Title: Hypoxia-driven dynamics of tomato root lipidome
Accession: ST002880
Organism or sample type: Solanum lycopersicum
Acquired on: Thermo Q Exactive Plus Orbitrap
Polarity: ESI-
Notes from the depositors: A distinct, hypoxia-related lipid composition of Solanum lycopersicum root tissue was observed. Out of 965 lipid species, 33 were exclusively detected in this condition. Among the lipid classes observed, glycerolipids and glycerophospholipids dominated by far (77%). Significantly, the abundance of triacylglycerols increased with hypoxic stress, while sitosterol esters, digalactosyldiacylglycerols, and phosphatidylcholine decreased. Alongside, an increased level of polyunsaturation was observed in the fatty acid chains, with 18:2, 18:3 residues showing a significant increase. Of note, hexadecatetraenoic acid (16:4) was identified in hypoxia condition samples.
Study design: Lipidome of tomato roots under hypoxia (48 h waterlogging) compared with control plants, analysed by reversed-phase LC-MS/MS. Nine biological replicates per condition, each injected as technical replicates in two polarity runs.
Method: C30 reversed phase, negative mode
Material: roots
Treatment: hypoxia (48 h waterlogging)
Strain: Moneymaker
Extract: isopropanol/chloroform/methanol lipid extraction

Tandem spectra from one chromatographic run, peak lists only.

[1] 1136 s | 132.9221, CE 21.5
strong (>30%): 115.9193
medium (5-30%): 100.9321 132.9220
weak (<5%): 116.9195

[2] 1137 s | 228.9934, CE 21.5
strong (>30%): 112.9840 182.9874 196.9152
medium (5-30%): 107.8692 115.9998 199.8501

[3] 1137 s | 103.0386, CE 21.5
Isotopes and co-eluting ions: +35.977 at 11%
strong (>30%): 57.0331 103.0385
medium (5-30%): 59.0486 99.9239 100.9244

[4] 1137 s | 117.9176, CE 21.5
strong (>30%): 99.9243 117.9178
medium (5-30%): 71.0215 100.9244
weak (<5%): 101.9230

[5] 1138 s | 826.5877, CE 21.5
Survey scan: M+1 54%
strong (>30%): 115.9193 158.9743
medium (5-30%): 100.9320
weak (<5%): 95.0414 124.0317 201.1969 255.2860 818.4156

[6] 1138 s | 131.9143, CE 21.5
strong (>30%): 115.9193
medium (5-30%): 70.6279 99.9244
weak (<5%): 100.9321

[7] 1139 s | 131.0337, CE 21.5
strong (>30%): 70.0232 70.0275 87.0437 99.9242 113.9250
medium (5-30%): 59.0123 74.9285 85.0644 87.0172 131.0336

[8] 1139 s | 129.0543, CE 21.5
strong (>30%): 57.9398 66.9249 89.9648 99.9238 129.0542

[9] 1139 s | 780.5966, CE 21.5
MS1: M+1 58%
strong (>30%): 112.9841
medium (5-30%): 68.9940
weak (<5%): 66.9849 139.1561 734.9536

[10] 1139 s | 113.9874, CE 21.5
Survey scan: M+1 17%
strong (>30%): 68.9942 69.9976
medium (5-30%): 59.0487 97.9296 113.9875
weak (<5%): 57.0330

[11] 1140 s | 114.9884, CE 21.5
strong (>30%): 68.9942 99.9243
medium (5-30%): 97.9299
weak (<5%): 71.0489

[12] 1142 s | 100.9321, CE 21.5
strong (>30%): 100.9321
weak (<5%): 83.9295

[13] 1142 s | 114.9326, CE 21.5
strong (>30%): 99.9243 114.9327
medium (5-30%): 68.9942 97.9299

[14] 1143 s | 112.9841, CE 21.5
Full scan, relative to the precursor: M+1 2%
strong (>30%): 68.9942
medium (5-30%): 112.9841
weak (<5%): 70.2995

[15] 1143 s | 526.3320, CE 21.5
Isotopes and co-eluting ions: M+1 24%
strong (>30%): 99.9244 100.9321 115.9194 116.9273 144.9225
medium (5-30%): 50.9414 52.0570 53.0196 207.9509 277.9519 284.9959 481.3349 482.3448

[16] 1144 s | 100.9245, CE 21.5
strong (>30%): 100.9245
medium (5-30%): 70.9300 70.9343

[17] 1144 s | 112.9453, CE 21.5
strong (>30%): 68.9942
weak (<5%): 69.8787

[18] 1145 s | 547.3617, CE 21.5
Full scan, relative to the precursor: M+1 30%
strong (>30%): 112.9841
medium (5-30%): 68.9942 140.9896 532.4600
weak (<5%): 111.0478 163.8989

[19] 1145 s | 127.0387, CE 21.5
strong (>30%): 70.9326 83.0485
medium (5-30%): 56.6492 56.7391 57.3720 62.1914 82.1837 127.0385

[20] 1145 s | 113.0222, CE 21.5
strong (>30%): 68.9942

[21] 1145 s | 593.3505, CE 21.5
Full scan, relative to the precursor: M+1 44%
strong (>30%): 115.9191 158.9741
medium (5-30%): 75.0578 107.1113 154.8723 175.1600 237.1572 250.1125 367.8882

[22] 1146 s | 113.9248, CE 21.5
strong (>30%): 68.9942 69.9976 113.9248
medium (5-30%): 97.9299
weak (<5%): 57.0334 59.0488 90.9131

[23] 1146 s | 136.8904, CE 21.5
strong (>30%): 136.8904
medium (5-30%): 93.0329
weak (<5%): 93.0443

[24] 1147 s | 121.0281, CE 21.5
strong (>30%): 121.0281
medium (5-30%): 70.8903
weak (<5%): 72.9381 107.0343

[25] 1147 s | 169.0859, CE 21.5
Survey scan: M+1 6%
strong (>30%): 70.5658 125.0958 169.0861
medium (5-30%): 71.0485
weak (<5%): 55.2668 55.6955 64.5853 118.6389

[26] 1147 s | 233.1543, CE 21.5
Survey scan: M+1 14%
strong (>30%): 69.0684 233.1543
medium (5-30%): 69.0726
weak (<5%): 83.0487 200.9397 201.9399

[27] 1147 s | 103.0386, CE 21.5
strong (>30%): 57.0330 59.0486 103.0385
medium (5-30%): 94.1079 100.9243

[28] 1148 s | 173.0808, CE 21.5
strong (>30%): 111.0802 173.0808
medium (5-30%): 59.0124 110.0070 115.9193 116.9275 145.0863 156.8937

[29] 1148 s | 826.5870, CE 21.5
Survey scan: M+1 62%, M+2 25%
strong (>30%): 115.9193 158.9743
medium (5-30%): 100.9320

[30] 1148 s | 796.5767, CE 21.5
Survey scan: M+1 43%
strong (>30%): 115.9193 158.9743
medium (5-30%): 100.9321 277.2167
weak (<5%): 339.3261 796.5864

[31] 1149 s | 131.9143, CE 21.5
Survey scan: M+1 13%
strong (>30%): 115.9193
medium (5-30%): 70.5789 99.9242 100.9320
weak (<5%): 58.4975

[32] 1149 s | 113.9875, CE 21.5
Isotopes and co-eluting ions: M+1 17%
strong (>30%): 68.9942 69.9975
medium (5-30%): 97.9298 113.9876
weak (<5%): 57.0296 59.0488 63.9057 67.0788 67.0982 96.0641

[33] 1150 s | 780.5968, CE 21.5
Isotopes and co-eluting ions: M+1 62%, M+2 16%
strong (>30%): 112.9841
medium (5-30%): 68.9942

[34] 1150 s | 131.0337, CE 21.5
strong (>30%): 87.0437 99.9244 113.9249
medium (5-30%): 85.0645

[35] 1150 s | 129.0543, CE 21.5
strong (>30%): 50.9424 67.9228 85.0282 93.0553 101.0227 129.0540

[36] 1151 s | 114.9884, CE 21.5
strong (>30%): 68.9942 99.9242
medium (5-30%): 97.9299
weak (<5%): 65.9881 71.0485

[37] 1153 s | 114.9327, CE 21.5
strong (>30%): 68.9942 99.9243 114.9327
medium (5-30%): 97.9298
weak (<5%): 52.0130

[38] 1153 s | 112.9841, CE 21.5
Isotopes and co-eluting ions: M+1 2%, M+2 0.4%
strong (>30%): 68.9942
medium (5-30%): 112.9841

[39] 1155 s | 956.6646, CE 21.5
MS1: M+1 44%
strong (>30%): 112.9841
medium (5-30%): 68.9942
weak (<5%): 392.9085 439.0501 842.6647

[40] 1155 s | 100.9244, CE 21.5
strong (>30%): 99.9242 100.9245 100.9321
weak (<5%): 100.9027 100.9647

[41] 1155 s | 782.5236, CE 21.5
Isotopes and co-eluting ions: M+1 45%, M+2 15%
strong (>30%): 100.9320 115.9193 144.9222
medium (5-30%): 112.9842 447.1187
weak (<5%): 65.0018

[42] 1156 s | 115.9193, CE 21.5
strong (>30%): 115.9193
medium (5-30%): 99.9243

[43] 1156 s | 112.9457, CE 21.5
strong (>30%): 68.9942

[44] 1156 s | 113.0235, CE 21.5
strong (>30%): 68.9942

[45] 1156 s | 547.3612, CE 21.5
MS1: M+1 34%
strong (>30%): 112.9842
medium (5-30%): 68.9942 71.0000 71.0042
weak (<5%): 62.9185 67.0116 91.9296 271.8865 526.9944

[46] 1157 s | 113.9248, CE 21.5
strong (>30%): 68.9942 69.9975 113.9248
medium (5-30%): 97.9297
weak (<5%): 59.0486 76.0855

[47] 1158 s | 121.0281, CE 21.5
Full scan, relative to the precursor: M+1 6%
strong (>30%): 121.0281
medium (5-30%): 70.8877 70.8919

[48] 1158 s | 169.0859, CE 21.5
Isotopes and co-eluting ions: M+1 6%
strong (>30%): 125.0958 169.0859
medium (5-30%): 101.1404 151.0776

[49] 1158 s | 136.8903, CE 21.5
strong (>30%): 136.8905
medium (5-30%): 93.0331 93.0444
weak (<5%): 53.9404 57.0869 104.9117

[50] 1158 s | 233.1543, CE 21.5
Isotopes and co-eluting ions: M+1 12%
strong (>30%): 233.1543
weak (<5%): 53.9370 69.0605 83.0487 188.9415 201.9392

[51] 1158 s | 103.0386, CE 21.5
strong (>30%): 57.0330 103.0386
medium (5-30%): 59.0488 64.9603 100.9245

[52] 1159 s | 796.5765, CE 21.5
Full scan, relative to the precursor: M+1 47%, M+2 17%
strong (>30%): 115.9193 158.9743
medium (5-30%): 100.9321

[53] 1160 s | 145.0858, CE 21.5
strong (>30%): 100.9321 115.9193
medium (5-30%): 101.9326 116.9194
weak (<5%): 83.0486 99.9244 101.0595 116.9272

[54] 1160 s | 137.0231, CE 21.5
strong (>30%): 93.0332 93.0442 137.0233

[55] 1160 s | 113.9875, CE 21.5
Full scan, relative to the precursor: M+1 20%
strong (>30%): 68.9942 69.9975
medium (5-30%): 97.9298 113.9875
weak (<5%): 57.0330 59.0488

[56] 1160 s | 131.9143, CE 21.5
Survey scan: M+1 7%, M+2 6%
strong (>30%): 115.9193
medium (5-30%): 99.9242
weak (<5%): 100.9322

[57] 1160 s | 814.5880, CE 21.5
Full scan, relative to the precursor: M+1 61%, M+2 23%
strong (>30%): 115.9193 158.9744
medium (5-30%): 100.9322
weak (<5%): 147.1003 219.1747 243.2067 422.3815 443.2631

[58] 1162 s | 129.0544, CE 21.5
strong (>30%): 71.1962 71.2005 71.3000 85.0278 99.9243
medium (5-30%): 50.7911

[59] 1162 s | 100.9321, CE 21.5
strong (>30%): 99.9243 100.9245 100.9321
weak (<5%): 100.9590 100.9664 101.0231

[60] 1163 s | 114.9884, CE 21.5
strong (>30%): 68.9942 99.9242
medium (5-30%): 97.9296
weak (<5%): 56.0294 58.0648 58.9068 107.0360

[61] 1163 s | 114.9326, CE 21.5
strong (>30%): 99.9243 114.9327
medium (5-30%): 68.9942 97.9297
weak (<5%): 96.0327

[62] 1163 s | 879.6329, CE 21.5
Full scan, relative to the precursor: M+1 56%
strong (>30%): 305.8553 332.6601 604.3549 843.6736
medium (5-30%): 295.1862 314.9991

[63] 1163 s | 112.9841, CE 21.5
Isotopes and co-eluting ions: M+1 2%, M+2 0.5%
strong (>30%): 68.9942
medium (5-30%): 112.9841

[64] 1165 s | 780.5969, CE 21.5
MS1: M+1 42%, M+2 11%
strong (>30%): 112.9842
medium (5-30%): 68.9941
weak (<5%): 276.9578 480.0927 610.6556 680.2543

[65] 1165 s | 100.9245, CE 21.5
strong (>30%): 100.9245
weak (<5%): 63.9207

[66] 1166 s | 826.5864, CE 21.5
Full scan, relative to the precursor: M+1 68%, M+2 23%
strong (>30%): 115.9193 158.9743
medium (5-30%): 100.9322
weak (<5%): 172.0613 339.9472 383.8900 512.7137

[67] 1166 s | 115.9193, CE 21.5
strong (>30%): 115.9193
medium (5-30%): 99.9242
weak (<5%): 97.9301

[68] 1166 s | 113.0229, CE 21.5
strong (>30%): 68.9942

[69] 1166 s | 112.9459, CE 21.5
strong (>30%): 68.9942

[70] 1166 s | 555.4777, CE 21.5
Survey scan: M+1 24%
strong (>30%): 555.4789
medium (5-30%): 61.7208 71.1980 71.2022
weak (<5%): 54.4838 55.6387

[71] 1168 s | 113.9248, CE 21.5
strong (>30%): 68.9942 69.9976 113.9248
medium (5-30%): 97.9299
weak (<5%): 53.9769 86.0826

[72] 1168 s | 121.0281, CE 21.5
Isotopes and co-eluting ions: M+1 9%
strong (>30%): 121.0281
medium (5-30%): 70.8883
weak (<5%): 70.8923

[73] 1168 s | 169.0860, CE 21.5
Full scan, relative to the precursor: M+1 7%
strong (>30%): 125.0958 169.0858
medium (5-30%): 52.9846 71.0493 71.0539 123.0800 138.0193

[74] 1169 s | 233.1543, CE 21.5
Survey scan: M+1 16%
strong (>30%): 233.1543
weak (<5%): 52.0520 83.0485 188.9414 200.9395 201.9406 219.1102

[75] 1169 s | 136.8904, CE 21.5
strong (>30%): 136.8905
medium (5-30%): 93.0330 93.0444
weak (<5%): 94.0489 95.0303 100.0449

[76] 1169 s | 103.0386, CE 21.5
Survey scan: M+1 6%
strong (>30%): 57.0330 103.0385
medium (5-30%): 55.0394 59.0485 100.9242

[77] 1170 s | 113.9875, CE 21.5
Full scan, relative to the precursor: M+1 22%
strong (>30%): 68.9942 69.9975
medium (5-30%): 70.9068 97.9297 113.9875
weak (<5%): 53.9396 70.9111 73.9471 83.9612

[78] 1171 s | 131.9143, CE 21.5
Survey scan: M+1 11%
strong (>30%): 115.9193
medium (5-30%): 99.9243 100.9319
weak (<5%): 125.8610

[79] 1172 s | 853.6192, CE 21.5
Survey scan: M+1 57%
strong (>30%): 102.0820 161.0710 201.9998 210.2178 215.1031 217.8192 274.9398 577.0005 635.7825

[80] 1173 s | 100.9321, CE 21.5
strong (>30%): 100.9321
weak (<5%): 61.9288 67.8861 75.0848

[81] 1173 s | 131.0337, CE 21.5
strong (>30%): 87.0435 99.9241 113.9248
medium (5-30%): 131.0334

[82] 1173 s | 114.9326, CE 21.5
strong (>30%): 68.9942 99.9243 114.9327
medium (5-30%): 70.8912 97.9297
weak (<5%): 59.9904

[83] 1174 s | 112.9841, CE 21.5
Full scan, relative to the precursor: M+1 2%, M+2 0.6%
strong (>30%): 68.9942
medium (5-30%): 112.9842

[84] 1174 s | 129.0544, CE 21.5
strong (>30%): 71.1936 71.1963 71.1997 85.0277 125.6108 129.0546
medium (5-30%): 89.3408

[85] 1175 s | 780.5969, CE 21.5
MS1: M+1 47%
strong (>30%): 112.9841
medium (5-30%): 68.9942

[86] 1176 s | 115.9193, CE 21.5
strong (>30%): 115.9193
medium (5-30%): 99.9243

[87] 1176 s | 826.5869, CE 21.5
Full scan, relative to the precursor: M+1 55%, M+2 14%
strong (>30%): 115.9193 158.9744
medium (5-30%): 100.9321 279.2326

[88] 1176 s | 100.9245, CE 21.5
strong (>30%): 100.9245
weak (<5%): 85.1188 97.0873

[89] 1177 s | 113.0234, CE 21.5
strong (>30%): 68.9942

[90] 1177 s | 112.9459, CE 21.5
strong (>30%): 68.9942

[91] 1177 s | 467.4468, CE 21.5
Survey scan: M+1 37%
strong (>30%): 467.4464
weak (<5%): 50.9514 51.9394 52.9547 123.0069 154.0937 269.3249
